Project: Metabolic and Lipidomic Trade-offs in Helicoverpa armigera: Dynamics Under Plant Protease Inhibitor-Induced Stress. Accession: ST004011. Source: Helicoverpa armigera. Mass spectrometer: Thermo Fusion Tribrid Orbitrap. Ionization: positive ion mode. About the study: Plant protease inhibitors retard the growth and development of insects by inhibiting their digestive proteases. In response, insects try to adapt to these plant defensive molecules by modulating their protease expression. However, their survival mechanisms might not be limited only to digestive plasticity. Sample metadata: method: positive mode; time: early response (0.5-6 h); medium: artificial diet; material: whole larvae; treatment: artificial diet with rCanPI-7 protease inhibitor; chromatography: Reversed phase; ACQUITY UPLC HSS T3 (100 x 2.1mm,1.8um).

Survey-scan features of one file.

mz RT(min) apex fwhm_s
1030.6422 6.09 9.9e4 11
833.5747 6.09 9.1e4 46
705.5424 6.09 8.3e4 31
406.2929 6.09 6.2e4 13
490.3271 6.09 6.0e4 9
270.2428 6.09 5.7e4 15
634.4745 6.09 5.2e4 37
730.4897 6.12 4.3e5 11
626.5014 6.12 2.2e5 29
631.4564 6.12 2.1e5 37
424.2826 6.12 1.8e5 17
266.1727 6.12 9.1e4 15
628.5155 6.12 8.7e4 26
362.3031 6.12 7.5e4 15
668.5105 6.12 5.9e4 20
673.5300 6.12 5.6e4 135
250.1778 6.12 4.6e4 11
735.4453 6.15 1.8e5 11
538.3873 6.15 1.5e5 15
510.3922 6.15 7.8e4 13
342.3004 6.15 6.6e4 11
494.4055 6.15 5.7e4 11
492.3453 6.15 5.5e4 13
535.4002 6.15 4.4e4 13
653.4380 6.15 4.2e4 28
652.5156 6.18 6.4e4 20
790.5610 6.21 1.2e5 26
682.5263 6.21 8.4e4 35
656.5116 6.21 6.1e4 26
661.4661 6.21 6.0e4 30
980.6445 6.21 4.5e4 31
395.3518 6.21 4.4e4 17
575.4681 6.24 5.9e4 32
635.4267 6.24 5.3e4 37
450.3792 6.24 4.7e4 15
489.8164 6.24 4.5e4 150
836.5424 6.34 2.9e5 30
372.3473 6.34 1.5e5 15
394.3294 6.34 1.4e5 13
411.3084 6.34 9.3e4 17
398.4359 6.34 5.6e4 13
635.4876 6.34 4.8e4 17
429.4053 6.34 4.8e4 59
409.4154 6.34 4.6e4 24
442.4257 6.37 8.9e4 24
546.4159 6.37 7.0e4 13
551.3712 6.37 6.0e4 11
516.4052 6.40 1.1e6 11
539.3496 6.40 8.3e5 15
421.3467 6.40 6.1e5 11
439.3572 6.40 2.8e5 11
517.3674 6.40 2.1e5 13
544.4365 6.40 2.1e5 13
310.3105 6.40 1.0e5 15
387.3041 6.40 7.9e4 11
412.2848 6.40 5.6e4 11
555.3233 6.40 4.9e4 11
409.3466 6.40 4.7e4 9
537.3346 6.43 2.0e5 13
543.4161 6.43 1.3e5 15
409.2926 6.46 2.8e5 17
430.3641 6.46 2.5e5 15
424.2826 6.46 2.2e5 15
431.3845 6.46 1.9e5 15
518.3150 6.46 1.2e5 15
266.1727 6.46 1.0e5 15
362.3030 6.46 9.9e4 15
340.3938 6.46 5.0e4 16
455.3347 6.49 1.6e5 13
381.1698 6.49 1.6e5 22
453.3302 6.49 1.0e5 13
686.4644 6.49 6.1e4 13
395.2769 6.49 6.0e4 15
367.2820 6.49 5.6e4 14
430.3319 6.49 4.3e4 14
691.4187 6.52 4.5e4 9
830.5552 6.55 3.3e5 20
422.3034 6.55 7.1e4 68
537.3918 6.58 4.4e5 11
566.8892 6.58 8.7e4 60
226.9516 6.58 8.1e4 84
553.3659 6.58 7.5e4 9
559.4476 6.58 7.2e4 7
488.8728 6.58 6.7e4 81
560.4678 6.58 6.4e4 7
556.8603 6.58 5.7e4 72
309.2035 6.58 4.6e4 38
692.8354 6.58 4.4e4 48
543.3831 6.61 6.5e5 14
581.3390 6.61 2.2e5 13
413.3197 6.61 2.1e5 13
486.3579 6.61 7.3e4 13
654.3328 6.61 7.3e4 11
634.8767 6.61 6.1e4 55
525.3728 6.61 6.0e4 11
702.8644 6.61 4.5e4 49
328.3211 6.64 2.7e5 13
325.3102 6.64 1.3e5 18
637.3060 6.64 7.1e4 13
350.3030 6.64 4.5e4 13
624.8479 6.64 4.5e4 64
334.3104 6.67 8.7e4 31
351.3257 6.67 6.5e4 14
293.2476 6.67 5.3e4 20
492.8846 6.67 5.2e4 53
549.3192 6.76 3.6e5 47
571.3746 6.76 8.2e4 24
565.2934 6.76 7.3e4 22
715.2461 6.76 5.4e4 16
647.2581 6.79 1.4e5 13
572.3951 6.79 9.3e4 20
685.4659 6.79 7.8e4 46
687.4814 6.82 1.5e5 35
579.2709 6.82 1.1e5 18
381.3363 6.82 7.6e4 20
492.3659 6.82 4.4e4 15
613.4445 6.85 1.0e6 26
812.5444 6.85 9.2e5 33
836.5423 6.85 8.0e5 13
415.3420 6.85 6.6e5 13
573.4519 6.85 6.4e5 27
450.3792 6.85 5.6e5 13
591.4625 6.85 4.4e5 22
834.5266 6.85 3.2e5 28
471.3086 6.85 2.8e5 13
433.3526 6.85 2.6e5 13
682.5264 6.85 2.3e5 16
511.2832 6.85 2.1e5 22
689.4976 6.85 1.6e5 22
642.3021 6.85 1.4e5 13
680.5104 6.85 1.4e5 29
852.5373 6.85 8.7e4 24
794.4958 6.85 8.6e4 13
828.5630 6.85 8.4e4 9
518.4054 6.85 6.1e4 11
629.5189 6.85 5.4e4 40
627.4238 6.85 5.2e4 20
521.3818 6.85 5.0e4 16
735.4174 6.85 4.8e4 9
608.4891 6.88 1.2e6 26
923.5057 6.88 6.7e5 37
635.4265 6.88 3.8e5 20
523.3222 6.88 3.1e5 11
940.5323 6.88 2.9e5 22
284.2948 6.88 2.5e5 16
440.3113 6.88 2.4e5 11
396.3474 6.88 2.1e5 13
1022.6761 6.88 2.1e5 11
549.3767 6.88 1.9e5 13
613.4832 6.88 1.8e5 15
945.4877 6.88 1.7e5 33
557.4570 6.88 1.7e5 18
626.5013 6.88 1.5e5 42
1044.6580 6.88 1.3e5 13
727.5246 6.88 1.3e5 15
967.4699 6.88 1.3e5 26
523.3606 6.88 1.3e5 13
373.2326 6.88 1.2e5 24
687.5327 6.88 1.2e5 15
522.3558 6.88 1.1e5 55
428.3849 6.88 9.2e4 62
989.4518 6.88 8.9e4 22
418.3294 6.88 8.4e4 13
545.3425 6.88 8.4e4 9
478.3870 6.88 8.4e4 11
653.4381 6.88 6.0e4 13
635.5003 6.88 5.9e4 26
806.5697 6.88 5.9e4 24
810.5275 6.88 5.4e4 33
905.4947 6.88 5.3e4 33
647.4499 6.88 5.3e4 29
743.5196 6.88 5.0e4 13
749.5071 6.88 5.0e4 18
657.4084 6.88 4.8e4 22
470.3844 6.88 4.6e4 16
555.4414 6.88 4.3e4 26
725.5083 6.91 8.3e5 15
747.4901 6.91 3.4e5 15
772.5142 6.91 1.5e5 15
631.4560 6.91 1.3e5 31
544.4213 6.91 1.3e5 15
770.4978 6.91 8.4e4 37
637.4438 6.91 7.9e4 24
571.3589 6.91 7.8e4 15
339.1543 6.91 6.8e4 24
611.4676 6.91 6.8e4 15
688.4849 6.91 6.6e4 27
630.4815 6.91 6.1e4 28
537.2990 6.91 6.0e4 13
816.4795 6.91 4.2e4 22
430.9140 6.94 1.5e5 83
311.1853 6.94 1.1e5 51
312.3261 6.94 6.4e4 20
399.2483 6.94 4.6e4 15
500.4676 6.98 5.9e5 15
685.5159 6.98 2.6e5 22
835.5301 6.98 1.5e5 28
420.8852 6.98 8.8e4 106
482.4207 6.98 7.9e4 22
786.5294 6.98 6.7e4 24
